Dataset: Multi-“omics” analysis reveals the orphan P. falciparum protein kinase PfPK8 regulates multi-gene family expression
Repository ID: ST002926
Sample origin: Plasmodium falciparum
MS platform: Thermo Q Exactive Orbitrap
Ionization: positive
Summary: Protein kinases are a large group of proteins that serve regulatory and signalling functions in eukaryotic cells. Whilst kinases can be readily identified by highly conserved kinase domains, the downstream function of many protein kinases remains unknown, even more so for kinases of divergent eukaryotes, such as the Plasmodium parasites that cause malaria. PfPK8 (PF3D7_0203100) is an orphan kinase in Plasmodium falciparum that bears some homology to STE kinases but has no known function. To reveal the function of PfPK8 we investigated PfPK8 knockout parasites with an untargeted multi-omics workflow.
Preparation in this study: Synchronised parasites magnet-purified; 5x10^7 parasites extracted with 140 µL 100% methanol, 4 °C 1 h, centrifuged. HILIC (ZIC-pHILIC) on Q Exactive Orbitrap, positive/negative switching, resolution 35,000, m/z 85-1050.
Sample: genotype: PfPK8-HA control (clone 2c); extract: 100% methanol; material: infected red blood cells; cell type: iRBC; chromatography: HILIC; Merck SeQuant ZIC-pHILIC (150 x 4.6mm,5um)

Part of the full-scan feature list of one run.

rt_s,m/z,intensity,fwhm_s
895,206.055,1.7e6,23
895,246.117,1.4e6,16
898,263.053,2.1e6,12
898,330.142,1.9e6,9
899,147.076,3.2e8,11
899,130.050,8.4e7,11
899,101.071,1.8e6,12
899,293.145,1.5e6,10
900,397.150,3.8e6,8
900,148.073,2.4e6,11
900,147.089,5.0e6,12
901,214.084,2.5e7,14
901,147.065,6.3e6,4
901,276.728,2.2e6,78
901,130.041,1.6e6,6
904,215.087,1.8e6,12
905,431.073,4.6e6,11
905,336.048,4.0e6,12
905,404.214,2.2e6,12
905,184.052,1.6e6,7
907,414.163,4.7e6,13
908,245.061,6.0e6,11
908,335.064,1.4e6,11
909,191.066,1.6e6,12
910,231.097,9.3e7,13
911,489.115,9.7e6,13
911,349.054,2.5e6,14
912,133.061,2.6e7,13
912,276.156,2.5e6,12
913,231.072,1.6e6,14
916,244.166,1.2e7,18
916,485.199,1.0e7,13
916,288.155,2.3e6,19
922,104.071,4.2e7,11
923,87.044,2.2e6,7
934,122.081,9.6e6,18
934,216.063,1.5e6,12
936,98.984,2.5e6,9
936,324.059,1.6e6,12
937,319.072,4.0e6,13
938,196.961,3.0e6,13
942,106.050,1.1e7,12
946,142.026,1.5e7,14
947,283.046,7.9e6,12
947,418.205,2.2e6,11
948,424.064,2.5e6,10
952,308.091,3.3e6,38
960,584.089,1.8e6,13
968,447.068,6.9e6,12
969,241.031,5.1e6,12
969,186.016,1.8e6,11
973,251.629,1.7e6,12
975,389.132,4.4e6,12
977,191.066,1.9e6,11
977,284.172,1.8e6,25
979,262.140,3.7e6,11
981,177.051,3.9e6,11
981,134.045,1.4e6,11
987,364.065,3.5e6,12
988,399.144,1.5e7,17
989,744.083,2.6e6,13
989,277.103,2.0e6,11
992,372.545,1.7e6,10
993,374.156,8.2e6,12
1004,204.134,1.8e6,15
1008,427.095,2.9e6,13
1017,203.053,3.5e6,13
1018,198.097,8.1e6,10
1018,261.037,2.0e6,11
1018,383.116,1.6e6,9
1022,249.072,2.8e6,12
1023,263.087,1.8e6,22
1029,613.159,7.1e6,13
1030,307.083,2.7e6,10
1031,711.126,1.4e6,14
1062,210.061,2.1e6,13
1084,424.102,1.5e6,13
1132,131.118,3.1e6,19
1178,104.107,2.8e7,21
1178,105.110,1.6e6,21
1201,265.112,7.6e6,37
1267,357.250,2.1e6,14
1270,309.166,4.1e6,30
1273,203.150,2.7e6,13
1288,189.160,1.6e7,11
1318,133.097,4.9e6,13
1318,116.071,1.6e6,14
1358,169.095,2.0e6,21
1360,147.113,3.9e7,13
1360,130.086,6.6e6,13
1360,293.218,2.4e6,11
1421,349.230,1.8e6,15
1422,175.119,5.7e7,22
1567,128.964,1.6e6,4
1571,128.942,1.5e6,12
1572,296.918,1.2e7,18
1572,358.918,3.3e6,18
1572,274.934,2.5e6,18
1573,526.883,7.2e6,17
1573,380.900,7.0e6,17
1573,548.865,5.6e6,17
1573,716.830,4.4e6,15
1573,486.865,4.1e6,16
1573,610.865,3.3e6,15
1573,694.848,2.8e6,15
1573,778.830,1.9e6,15
1573,758.821,1.8e6,12
1573,442.901,1.6e6,16
1574,128.953,7.2e7,19
1574,234.918,2.7e7,18
1574,168.946,2.7e7,18
1574,274.910,1.6e7,18
1574,318.900,1.2e7,17
1574,340.882,1.1e7,18
1574,402.882,6.5e6,17
1574,446.846,6.4e6,17
1574,380.874,6.4e6,18
1574,464.883,5.5e6,17
1574,212.936,3.5e6,18
1574,424.864,3.4e6,16
1574,570.847,3.2e6,16
1574,884.794,2.6e6,14
1574,654.829,2.6e6,15
1574,552.810,2.0e6,16
1574,674.838,1.6e6,15
1574,968.777,1.4e6,13
1574,632.847,4.7e6,15
1574,252.928,4.2e6,18
1574,800.812,3.5e6,15
1574,738.811,1.6e6,15
1574,590.856,1.5e6,16
1575,508.847,1.7e6,16
1616,94.930,5.6e6,19
1616,232.842,1.5e6,15
1617,276.832,2.0e6,15
1618,176.875,1.4e7,16
1618,314.787,1.7e6,14
1618,376.788,1.5e6,15
1678,212.095,6.6e6,26
1689,276.196,3.3e6,19
1690,100.076,2.2e6,480
1690,285.254,1.8e6,20
1693,158.154,1.9e6,18
1694,340.215,1.8e6,8
1694,393.311,1.8e6,22
1694,497.337,1.5e6,16
1696,215.175,1.3e7,43
1696,145.097,3.0e6,51
1696,128.071,1.8e6,52
1697,790.559,6.0e6,12
1697,192.138,5.3e6,17
1697,279.159,2.9e6,19
1698,340.303,3.7e6,10
1698,230.248,2.1e6,17
1698,198.149,2.1e6,37
1698,313.248,1.9e6,30
1699,882.606,3.4e6,14
1699,340.204,1.9e6,8
1699,453.258,1.5e6,5
1700,227.175,3.5e7,44
1702,718.538,9.2e6,44
1702,340.216,3.4e6,4
1702,744.554,2.4e6,43
1702,453.343,2.4e8,34
1702,470.370,4.5e7,28
1702,401.264,3.4e7,30
1702,455.349,1.0e7,28
1702,697.541,9.1e6,25
1702,746.569,8.0e6,62
1702,243.170,5.5e6,44
1702,734.569,5.1e6,43
1702,362.789,1.4e6,21
1703,340.259,3.0e8,40
1703,760.585,3.0e6,47
1703,724.570,2.8e6,24
1703,748.580,1.8e6,43
1704,231.170,1.4e6,44
1705,351.250,1.5e6,41
1706,453.276,2.6e6,9
1707,747.573,4.0e6,55
1708,228.179,4.5e6,45
1709,340.225,2.4e6,7
1709,453.291,2.3e6,8
1710,679.511,1.8e8,28
1710,454.347,6.4e7,33
1710,696.538,2.1e7,25
1710,144.138,5.8e6,22
1710,276.728,5.4e6,47
1710,441.343,4.0e6,33
1710,701.494,3.9e6,21
1710,340.304,3.7e6,5
1710,453.411,3.3e6,5
1710,597.433,1.8e6,22
1710,340.203,1.7e6,7
1710,372.268,1.6e6,28
1711,469.339,4.1e6,25
1711,698.544,2.2e6,23
1711,231.185,1.6e6,17
1712,348.257,3.5e6,34
1712,334.259,2.1e6,18
